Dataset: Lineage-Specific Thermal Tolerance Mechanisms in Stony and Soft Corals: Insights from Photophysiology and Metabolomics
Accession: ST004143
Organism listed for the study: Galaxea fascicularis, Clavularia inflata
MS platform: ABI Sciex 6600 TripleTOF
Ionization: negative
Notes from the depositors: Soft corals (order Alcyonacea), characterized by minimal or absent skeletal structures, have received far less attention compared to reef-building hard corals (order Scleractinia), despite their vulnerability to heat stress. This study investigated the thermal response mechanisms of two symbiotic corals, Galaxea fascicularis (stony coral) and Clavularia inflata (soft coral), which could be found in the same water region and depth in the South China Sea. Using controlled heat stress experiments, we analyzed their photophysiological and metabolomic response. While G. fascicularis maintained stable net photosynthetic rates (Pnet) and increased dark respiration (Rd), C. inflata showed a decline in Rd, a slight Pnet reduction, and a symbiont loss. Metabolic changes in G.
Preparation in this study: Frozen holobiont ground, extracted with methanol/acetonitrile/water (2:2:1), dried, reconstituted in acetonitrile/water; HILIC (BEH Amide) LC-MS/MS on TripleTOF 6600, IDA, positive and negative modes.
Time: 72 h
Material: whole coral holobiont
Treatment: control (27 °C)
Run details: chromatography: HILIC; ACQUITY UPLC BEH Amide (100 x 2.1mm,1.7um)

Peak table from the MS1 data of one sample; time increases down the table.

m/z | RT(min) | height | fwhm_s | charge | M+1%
213.113 | 2.04 | 1.8e6 | 5 | - | -
189.129 | 2.04 | 1.8e6 | 7 | - | -
80.965 | 2.04 | 1.4e6 | 26 | - | -
173.036 | 2.04 | 1.3e6 | 42 | - | -
348.190 | 2.04 | 1.3e6 | 14 | - | -
625.419 | 2.04 | 1.2e6 | 7 | - | -
276.205 | 2.04 | 1.1e6 | 17 | - | -
304.812 | 2.04 | 9.5e5 | 18 | - | -
195.103 | 2.06 | 9.5e6 | 5 | 1 | 12
491.326 | 2.06 | 5.4e6 | 7 | 1 | 24
150.056 | 2.06 | 4.7e6 | 16 | - | -
169.087 | 2.06 | 2.9e6 | 8 | - | -
393.192 | 2.06 | 2.4e6 | 10 | - | -
464.315 | 2.06 | 2.1e6 | 7 | - | -
275.006 | 2.06 | 1.7e6 | 24 | - | -
150.032 | 2.06 | 1.5e6 | 15 | - | -
681.263 | 2.06 | 1.4e6 | 5 | - | -
255.088 | 2.06 | 1.3e6 | 5 | - | -
114.010 | 2.06 | 1.3e6 | 13 | - | -
200.068 | 2.06 | 1.2e6 | 14 | - | -
216.981 | 2.06 | 1.2e6 | 19 | - | -
522.273 | 2.06 | 1.2e6 | 16 | - | -
767.543 | 2.06 | 1.1e6 | 11 | - | -
421.273 | 2.07 | 3.8e6 | 11 | - | -
248.582 | 2.07 | 3.0e6 | 9 | - | -
121.030 | 2.07 | 2.8e6 | 16 | - | -
698.521 | 2.07 | 2.3e6 | 5 | - | -
488.334 | 2.07 | 2.0e6 | 7 | - | -
640.471 | 2.07 | 1.5e6 | 8 | - | -
86.001 | 2.07 | 1.3e6 | 25 | - | -
232.009 | 2.07 | 1.1e6 | 19 | - | -
214.018 | 2.08 | 5.3e6 | 16 | - | -
492.310 | 2.08 | 4.1e6 | 8 | 1 | 29
953.527 | 2.08 | 1.6e6 | 19 | - | -
381.229 | 2.08 | 1.6e6 | 4 | - | -
783.539 | 2.08 | 1.2e6 | 18 | - | -
1072.564 | 2.08 | 1.1e6 | 13 | - | -
146.000 | 2.08 | 1.0e6 | 14 | - | -
355.191 | 2.08 | 1.0e6 | 12 | - | -
498.198 | 2.08 | 9.4e5 | 13 | - | -
497.167 | 2.08 | 9.2e5 | 3 | - | -
518.370 | 2.09 | 1.3e7 | 5 | 1 | 37
666.499 | 2.09 | 1.6e6 | 3 | - | -
605.358 | 2.09 | 1.2e6 | 8 | - | -
853.610 | 2.09 | 1.0e6 | 9 | - | -
217.007 | 2.09 | 9.2e5 | 4 | - | -
218.001 | 2.09 | 8.7e5 | 8 | - | -
246.016 | 2.10 | 7.2e6 | 16 | - | -
247.008 | 2.10 | 3.2e6 | 17 | - | -
96.977 | 2.10 | 1.6e6 | 14 | - | -
241.073 | 2.10 | 1.5e6 | 7 | - | -
96.045 | 2.10 | 1.2e6 | 34 | - | -
110.000 | 2.11 | 2.2e6 | 90 | - | -
478.295 | 2.11 | 2.1e6 | 7 | - | -
523.256 | 2.11 | 1.9e6 | 7 | - | -
373.115 | 2.11 | 1.8e6 | 17 | - | -
244.029 | 2.11 | 1.1e6 | 11 | - | -
177.067 | 2.11 | 9.5e5 | 9 | - | -
128.035 | 2.11 | 8.8e5 | 3 | - | -
170.011 | 2.11 | 8.4e5 | 11 | - | -
279.233 | 2.11 | 7.8e5 | 3 | - | -
244.996 | 2.11 | 6.3e5 | 7 | - | -
157.062 | 2.12 | 1.2e7 | 5 | - | -
129.019 | 2.12 | 5.7e6 | 19 | - | -
245.041 | 2.12 | 3.0e6 | 5 | - | -
72.993 | 2.12 | 2.8e6 | 42 | - | -
308.037 | 2.12 | 2.3e6 | 5 | - | -
183.042 | 2.12 | 2.1e6 | 5 | - | -
154.015 | 2.12 | 2.1e6 | 6 | - | -
165.056 | 2.12 | 1.9e6 | 18 | - | -
541.386 | 2.12 | 1.6e6 | 9 | - | -
1043.541 | 2.12 | 1.5e6 | 7 | - | -
153.031 | 2.12 | 1.2e6 | 8 | - | -
133.016 | 2.12 | 1.1e6 | 34 | - | -
202.036 | 2.12 | 1.0e6 | 9 | - | -
149.036 | 2.12 | 1.0e6 | 25 | - | -
112.004 | 2.12 | 9.9e5 | 30 | - | -
97.004 | 2.12 | 9.1e5 | 36 | - | -
260.023 | 2.13 | 2.0e6 | 17 | - | -
127.051 | 2.13 | 1.8e6 | 6 | - | -
167.021 | 2.13 | 1.2e6 | 19 | - | -
147.031 | 2.13 | 1.0e6 | 26 | - | -
341.029 | 2.13 | 7.8e5 | 3 | - | -
367.126 | 2.14 | 1.4e6 | 10 | - | -
515.362 | 2.14 | 1.3e6 | 12 | - | -
525.271 | 2.14 | 1.3e6 | 11 | - | -
394.024 | 2.14 | 7.8e5 | 15 | - | -
221.057 | 2.14 | 7.2e5 | 9 | - | -
151.051 | 2.15 | 2.8e6 | 17 | - | -
782.535 | 2.15 | 2.5e6 | 18 | - | -
694.530 | 2.15 | 2.3e6 | 7 | - | -
406.043 | 2.15 | 2.2e6 | 17 | - | -
196.062 | 2.15 | 2.1e6 | 30 | - | -
620.430 | 2.15 | 1.6e6 | 8 | - | -
277.217 | 2.15 | 1.1e6 | 23 | - | -
869.603 | 2.15 | 8.5e5 | 11 | - | -
1017.524 | 2.15 | 8.3e5 | 5 | - | -
295.094 | 2.15 | 7.0e5 | 5 | - | -
233.013 | 2.17 | 5.7e6 | 19 | - | -
814.606 | 2.17 | 3.5e6 | 5 | 1 | 41
501.346 | 2.17 | 1.3e6 | 5 | - | -
507.322 | 2.17 | 1.1e6 | 7 | - | -
342.034 | 2.17 | 1.0e6 | 10 | - | -
527.371 | 2.17 | 9.6e5 | 3 | - | -
366.131 | 2.17 | 8.8e5 | 9 | - | -
280.083 | 2.17 | 8.1e5 | 7 | - | -
144.020 | 2.17 | 7.0e5 | 11 | - | -
997.556 | 2.18 | 5.4e6 | 6 | 1 | 67
178.062 | 2.18 | 5.2e6 | 17 | - | -
157.087 | 2.18 | 2.5e6 | 11 | - | -
294.120 | 2.18 | 1.7e6 | 8 | - | -
796.592 | 2.18 | 1.5e6 | 6 | 1 | 64
124.999 | 2.18 | 1.2e6 | 40 | - | -
812.583 | 2.18 | 1.0e6 | 11 | - | -
260.078 | 2.18 | 1.0e6 | 26 | - | -
800.589 | 2.18 | 8.3e5 | 3 | - | -
887.623 | 2.18 | 8.1e5 | 9 | - | -
408.040 | 2.19 | 1.3e7 | 20 | 1 | 20
1069.556 | 2.19 | 1.2e7 | 15 | 1 | 66
405.040 | 2.19 | 9.7e6 | 19 | - | -
653.503 | 2.19 | 3.7e6 | 5 | 1 | 44
208.048 | 2.19 | 1.4e6 | 8 | - | -
836.583 | 2.19 | 1.2e6 | 14 | - | -
543.281 | 2.19 | 1.1e6 | 11 | - | -
107.044 | 2.19 | 7.7e5 | 6 | - | -
127.999 | 2.19 | 7.7e5 | 15 | - | -
159.020 | 2.19 | 7.5e5 | 10 | - | -
186.041 | 2.19 | 7.3e5 | 11 | - | -
302.221 | 2.19 | 7.1e5 | 5 | - | -
487.331 | 2.20 | 1.1e7 | 5 | 1 | 28
460.320 | 2.20 | 6.4e6 | 5 | 1 | 24
513.355 | 2.20 | 1.6e6 | 11 | - | -
172.007 | 2.20 | 1.2e6 | 5 | - | -
281.249 | 2.20 | 1.2e6 | 12 | - | -
161.036 | 2.20 | 1.1e6 | 38 | - | -
152.047 | 2.20 | 8.1e5 | 10 | - | -
309.134 | 2.21 | 6.2e6 | 15 | - | -
666.499 | 2.21 | 2.4e6 | 5 | 1 | 48
969.524 | 2.21 | 1.3e6 | 6 | 1 | 59
234.016 | 2.21 | 1.2e6 | 20 | - | -
446.304 | 2.21 | 8.5e5 | 4 | - | -
206.047 | 2.21 | 6.5e5 | 6 | - | -
279.066 | 2.22 | 5.5e6 | 20 | - | -
136.943 | 2.22 | 2.2e6 | 32 | - | -
558.365 | 2.22 | 1.3e6 | 5 | - | -
668.514 | 2.22 | 8.5e5 | 3 | - | -
284.093 | 2.22 | 7.7e5 | 8 | - | -
263.023 | 2.23 | 2.0e6 | 17 | - | -
120.009 | 2.23 | 1.5e6 | 7 | - | -
758.543 | 2.23 | 1.4e6 | 4 | - | -
172.958 | 2.23 | 8.4e5 | 9 | - | -
203.083 | 2.24 | 1.6e6 | 11 | - | -
124.004 | 2.24 | 1.4e6 | 4 | - | -
240.028 | 2.24 | 9.4e5 | 13 | - | -
493.190 | 2.24 | 8.6e5 | 9 | - | -
311.296 | 2.24 | 8.6e5 | 10 | - | -
128.035 | 2.24 | 7.4e5 | 6 | - | -
80.033 | 2.24 | 6.6e5 | 4 | - | -
164.002 | 2.25 | 1.3e6 | 13 | - | -
297.066 | 2.25 | 1.0e6 | 7 | - | -
148.040 | 2.25 | 7.0e5 | 8 | - | -
426.050 | 2.25 | 6.3e5 | 7 | - | -
132.082 | 2.26 | 7.6e6 | 12 | 1 | 11
834.565 | 2.26 | 1.4e6 | 22 | - | -
440.358 | 2.26 | 8.2e5 | 4 | - | -
176.072 | 2.28 | 3.0e6 | 13 | - | -
227.997 | 2.28 | 2.5e6 | 38 | - | -
310.138 | 2.28 | 1.3e6 | 15 | - | -
126.056 | 2.28 | 1.1e6 | 34 | - | -
189.006 | 2.28 | 7.2e5 | 8 | - | -
798.608 | 2.28 | 7.1e5 | 8 | - | -
213.088 | 2.28 | 6.5e5 | 3 | - | -
190.018 | 2.29 | 6.7e6 | 8 | 1 | 11
214.072 | 2.29 | 3.0e6 | 28 | - | -
188.398 | 2.29 | 2.3e6 | 20 | - | -
380.110 | 2.29 | 1.5e6 | 35 | - | -
1044.545 | 2.29 | 9.9e5 | 5 | - | -
521.458 | 2.29 | 9.8e5 | 5 | - | -
179.071 | 2.29 | 9.1e5 | 17 | - | -
379.082 | 2.29 | 8.9e5 | 5 | - | -
535.473 | 2.29 | 8.4e5 | 6 | - | -
246.062 | 2.29 | 8.4e5 | 6 | - | -
524.477 | 2.29 | 8.2e5 | 6 | - | -
936.576 | 2.30 | 4.4e6 | 3 | 1 | 55
862.539 | 2.30 | 3.4e6 | 3 | 1 | 46
919.561 | 2.30 | 2.7e6 | 3 | 1 | 66
330.083 | 2.30 | 2.1e6 | 6 | - | -
354.237 | 2.30 | 1.3e6 | 22 | - | -
842.594 | 2.30 | 1.3e6 | 16 | - | -
796.558 | 2.30 | 9.8e5 | 5 | - | -
268.083 | 2.30 | 9.1e5 | 4 | - | -
538.492 | 2.30 | 7.7e5 | 4 | - | -
577.268 | 2.30 | 7.6e5 | 4 | - | -
495.310 | 2.30 | 7.1e5 | 4 | - | -
784.512 | 2.31 | 1.8e6 | 15 | 1 | 52
312.073 | 2.31 | 1.5e6 | 7 | - | -
527.370 | 2.31 | 1.1e6 | 3 | - | -
242.176 | 2.31 | 1.0e6 | 15 | - | -
240.052 | 2.31 | 7.4e5 | 6 | - | -
307.192 | 2.31 | 7.4e5 | 8 | - | -
138.031 | 2.31 | 7.0e5 | 11 | - | -
252.099 | 2.31 | 7.0e5 | 5 | - | -
256.236 | 2.31 | 6.9e5 | 6 | - | -
454.355 | 2.31 | 6.9e5 | 5 | - | -
930.610 | 2.32 | 4.2e6 | 3 | 1 | 82
913.595 | 2.32 | 3.5e6 | 3 | 1 | 62
114.020 | 2.32 | 2.0e6 | 37 | - | -
142.041 | 2.32 | 1.6e6 | 72 | - | -
811.515 | 2.32 | 1.5e6 | 3 | - | -
637.288 | 2.32 | 1.1e6 | 6 | - | -
224.068 | 2.33 | 2.9e6 | 20 | - | -
497.325 | 2.33 | 1.8e6 | 22 | - | -
508.412 | 2.33 | 1.3e6 | 6 | - | -
555.239 | 2.33 | 1.0e6 | 3 | - | -
1017.525 | 2.33 | 8.9e5 | 6 | 1 | 66
96.057 | 2.33 | 8.4e5 | 28 | - | -
353.233 | 2.34 | 5.8e6 | 22 | - | -
524.189 | 2.34 | 2.2e6 | 26 | - | -
255.088 | 2.34 | 1.5e6 | 11 | - | -
184.106 | 2.34 | 1.5e6 | 15 | - | -
376.034 | 2.34 | 1.2e6 | 6 | - | -
145.052 | 2.34 | 1.1e6 | 41 | - | -
144.020 | 2.34 | 8.2e5 | 5 | - | -
406.126 | 2.34 | 7.4e5 | 22 | - | -
506.397 | 2.34 | 7.2e5 | 3 | - | -
710.524 | 2.35 | 7.8e6 | 4 | 1 | 46
494.396 | 2.35 | 5.5e6 | 4 | 1 | 32
857.601 | 2.35 | 4.8e6 | 5 | - | -
257.114 | 2.35 | 2.7e6 | 8 | - | -
165.092 | 2.35 | 2.6e6 | 15 | - | -
467.386 | 2.35 | 2.3e6 | 4 | 1 | 36
821.619 | 2.35 | 1.9e6 | 5 | 1 | 69
868.646 | 2.35 | 1.5e6 | 5 | - | -
674.477 | 2.35 | 1.3e6 | 16 | - | -
936.630 | 2.35 | 1.1e6 | 6 | - | -
126.031 | 2.35 | 1.1e6 | 36 | - | -
978.716 | 2.35 | 1.0e6 | 5 | - | -
851.628 | 2.35 | 9.8e5 | 4 | - | -
72.009 | 2.35 | 9.3e5 | 13 | - | -
200.057 | 2.35 | 9.0e5 | 32 | - | -
492.163 | 2.35 | 8.1e5 | 16 | - | -
494.361 | 2.35 | 7.8e5 | 4 | - | -
234.041 | 2.35 | 6.5e5 | 5 | - | -
99.020 | 2.36 | 1.1e7 | 69 | - | -
510.173 | 2.36 | 7.3e6 | 35 | 1 | 31
794.608 | 2.36 | 6.4e6 | 6 | 1 | 57
997.556 | 2.36 | 5.4e6 | 7 | 1 | 60
735.533 | 2.36 | 5.4e6 | 5 | - | -
284.125 | 2.36 | 4.9e6 | 8 | 1 | 17
778.576 | 2.36 | 4.5e6 | 7 | - | -
779.581 | 2.36 | 3.7e6 | 7 | - | -
830.583 | 2.36 | 3.2e6 | 6 | 1 | 51
709.517 | 2.36 | 3.1e6 | 6 | - | -
852.614 | 2.36 | 3.0e6 | 5 | - | -
864.623 | 2.36 | 2.9e6 | 5 | 1 | 45
898.628 | 2.36 | 2.9e6 | 7 | 1 | 64
83.394 | 2.36 | 2.0e6 | 3 | - | -
478.295 | 2.36 | 1.8e6 | 5 | - | -
880.618 | 2.36 | 1.7e6 | 6 | 1 | 59
835.599 | 2.36 | 1.6e6 | 7 | - | -
86.733 | 2.36 | 1.6e6 | 5 | - | -
94.960 | 2.36 | 1.6e6 | 5 | - | -
504.381 | 2.36 | 1.2e6 | 4 | - | -
74.025 | 2.36 | 1.1e6 | 31 | - | -
939.608 | 2.36 | 1.1e6 | 4 | 1 | 61
106.041 | 2.37 | 1.1e7 | 49 | 1 | 6
556.215 | 2.37 | 5.4e6 | 9 | 1 | 30
764.561 | 2.37 | 4.2e6 | 6 | 1 | 64
669.498 | 2.37 | 3.2e6 | 3 | - | -
157.052 | 2.37 | 2.3e6 | 54 | - | -
748.529 | 2.37 | 2.2e6 | 5 | - | -
856.602 | 2.37 | 2.0e6 | 12 | - | -
83.506 | 2.37 | 1.1e6 | 3 | - | -
249.078 | 2.37 | 9.8e5 | 5 | - | -
158.036 | 2.37 | 9.3e5 | 35 | - | -
152.047 | 2.37 | 9.1e5 | 6 | - | -
525.192 | 2.37 | 7.0e5 | 11 | - | -
766.576 | 2.39 | 1.3e7 | 5 | 1 | 46
823.597 | 2.39 | 1.1e7 | 4 | 1 | 53
736.533 | 2.39 | 9.6e6 | 6 | 1 | 48
159.103 | 2.39 | 6.8e6 | 18 | 1 | 11
682.493 | 2.39 | 3.3e6 | 3 | - | -
93.029 | 2.39 | 2.0e6 | 97 | - | -
669.445 | 2.39 | 1.7e6 | 4 | 1 | 42
836.596 | 2.39 | 1.4e6 | 5 | - | -
721.517 | 2.39 | 9.7e5 | 4 | - | -
183.042 | 2.39 | 8.8e5 | 5 | - | -
849.613 | 2.39 | 7.8e5 | 4 | - | -
93.046 | 2.39 | 7.5e5 | 14 | - | -
136.023 | 2.39 | 7.0e5 | 11 | - | -
826.597 | 2.40 | 1.3e7 | 4 | 1 | 48
809.583 | 2.40 | 8.9e6 | 5 | 1 | 45
842.595 | 2.40 | 6.8e6 | 3 | 1 | 37
784.574 | 2.40 | 6.2e6 | 3 | 1 | 57
463.283 | 2.40 | 4.7e6 | 18 | - | -
142.087 | 2.40 | 3.6e6 | 16 | - | -
722.517 | 2.40 | 2.4e6 | 5 | 1 | 32
870.623 | 2.40 | 1.9e6 | 22 | - | -
243.099 | 2.40 | 1.9e6 | 7 | - | -
708.509 | 2.40 | 1.4e6 | 3 | - | -
451.354 | 2.40 | 1.3e6 | 5 | - | -
182.047 | 2.40 | 1.3e6 | 12 | - | -
792.592 | 2.40 | 1.3e6 | 6 | - | -
793.593 | 2.40 | 1.1e6 | 4 | - | -
139.051 | 2.40 | 1.1e6 | 32 | - | -
807.607 | 2.40 | 1.0e6 | 5 | - | -
806.607 | 2.40 | 9.9e5 | 7 | - | -
88.015 | 2.40 | 8.4e5 | 17 | - | -
491.315 | 2.40 | 8.2e5 | 11 | - | -
74.004 | 2.40 | 7.6e5 | 28 | - | -
239.140 | 2.40 | 6.6e5 | 5 | - | -
151.015 | 2.40 | 6.3e5 | 18 | - | -
82.030 | 2.41 | 4.6e6 | 46 | - | -
886.618 | 2.41 | 3.1e6 | 5 | - | -
238.012 | 2.41 | 3.1e6 | 9 | - | -
739.514 | 2.41 | 3.1e6 | 3 | 1 | 58
478.365 | 2.41 | 2.9e6 | 4 | - | -
270.109 | 2.41 | 2.1e6 | 7 | - | -
169.098 | 2.41 | 1.7e6 | 17 | - | -
391.262 | 2.41 | 1.6e6 | 9 | - | -
327.233 | 2.41 | 1.5e6 | 6 | - | -
437.339 | 2.41 | 1.5e6 | 7 | - | -
621.388 | 2.41 | 1.4e6 | 3 | - | -
884.603 | 2.41 | 1.4e6 | 3 | 1 | 66
497.166 | 2.41 | 1.2e6 | 11 | - | -
73.041 | 2.41 | 9.3e5 | 28 | - | -
94.013 | 2.41 | 8.9e5 | 7 | - | -
867.632 | 2.41 | 6.6e5 | 6 | - | -
117.029 | 2.41 | 6.5e5 | 6 | - | -
439.354 | 2.42 | 1.1e7 | 3 | 1 | 28
87.020 | 2.42 | 1.0e7 | 40 | - | -
969.521 | 2.42 | 2.0e6 | 5 | 1 | 62
126.905 | 2.42 | 1.9e6 | 26 | - | -
115.030 | 2.42 | 1.6e6 | 45 | - | -
86.001 | 2.42 | 1.1e6 | 4 | - | -
788.517 | 2.42 | 9.8e5 | 11 | - | -
868.603 | 2.42 | 9.1e5 | 3 | - | -
211.098 | 2.42 | 7.9e5 | 6 | - | -
121.052 | 2.42 | 7.7e5 | 22 | - | -
121.041 | 2.42 | 7.0e5 | 26 | - | -
226.072 | 2.43 | 1.3e7 | 3 | - | -
120.009 | 2.43 | 7.7e6 | 4 | - | -
209.057 | 2.43 | 7.2e6 | 4 | - | -
303.233 | 2.43 | 5.5e6 | 8 | 1 | 23
808.585 | 2.43 | 3.3e6 | 3 | - | -
166.051 | 2.43 | 3.3e6 | 4 | - | -
780.521 | 2.43 | 2.7e6 | 5 | 1 | 46
738.543 | 2.43 | 2.4e6 | 6 | - | -
486.250 | 2.43 | 2.0e6 | 4 | - | -
449.231 | 2.43 | 1.7e6 | 19 | - | -
124.004 | 2.43 | 1.6e6 | 7 | - | -
133.052 | 2.43 | 1.4e6 | 43 | - | -
464.286 | 2.43 | 1.3e6 | 20 | - | -
117.046 | 2.43 | 1.1e6 | 30 | - | -
409.308 | 2.43 | 1.0e6 | 4 | - | -
151.999 | 2.43 | 9.4e5 | 8 | - | -
177.067 | 2.43 | 9.3e5 | 22 | - | -
855.585 | 2.43 | 8.4e5 | 11 | - | -
138.020 | 2.43 | 8.1e5 | 7 | - | -
238.073 | 2.43 | 7.7e5 | 8 | - | -
142.051 | 2.43 | 6.6e5 | 7 | - | -
667.410 | 2.44 | 1.8e6 | 5 | - | -
641.413 | 2.44 | 1.7e6 | 3 | - | -
794.567 | 2.44 | 1.6e6 | 4 | - | -
97.041 | 2.44 | 1.5e6 | 42 | - | -
902.612 | 2.44 | 1.3e6 | 5 | 1 | 53
555.330 | 2.44 | 8.5e5 | 9 | - | -
724.529 | 2.44 | 7.9e5 | 4 | - | -
229.497 | 2.44 | 7.1e5 | 3 | - | -
482.430 | 2.44 | 6.9e5 | 3 | - | -
431.167 | 2.45 | 1.2e7 | 12 | - | -
241.072 | 2.45 | 3.4e6 | 4 | - | -
764.523 | 2.45 | 3.1e6 | 5 | 1 | 46
555.239 | 2.45 | 1.0e6 | 10 | - | -
170.072 | 2.45 | 6.9e5 | 5 | - | -
491.222 | 2.46 | 2.8e6 | 6 | - | -
541.266 | 2.46 | 1.8e6 | 24 | - | -
86.001 | 2.46 | 1.1e6 | 13 | - | -
134.047 | 2.46 | 8.9e5 | 28 | - | -
85.008 | 2.46 | 8.0e5 | 3 | - | -
411.323 | 2.47 | 7.9e6 | 3 | - | -
489.346 | 2.47 | 7.7e6 | 3 | - | -
462.335 | 2.47 | 6.0e6 | 3 | - | -
870.623 | 2.47 | 5.3e6 | 4 | 1 | 58
796.587 | 2.47 | 4.2e6 | 3 | 1 | 46
853.608 | 2.47 | 3.7e6 | 4 | - | -
725.513 | 2.47 | 1.5e6 | 3 | - | -
637.288 | 2.47 | 1.4e6 | 12 | - | -
193.087 | 2.47 | 1.2e6 | 13 | - | -
766.539 | 2.48 | 1.1e7 | 4 | 1 | 52
360.039 | 2.48 | 2.8e6 | 6 | - | -
495.310 | 2.48 | 1.7e6 | 4 | - | -
542.200 | 2.48 | 1.1e6 | 14 | - | -
378.094 | 2.48 | 9.0e5 | 16 | - | -
154.947 | 2.48 | 8.3e5 | 8 | - | -
183.016 | 2.48 | 7.7e5 | 5 | - | -
247.073 | 2.48 | 7.3e5 | 6 | - | -
151.026 | 2.48 | 7.2e5 | 11 | - | -
426.050 | 2.48 | 6.3e5 | 8 | - | -
132.020 | 2.48 | 6.2e5 | 7 | - | -
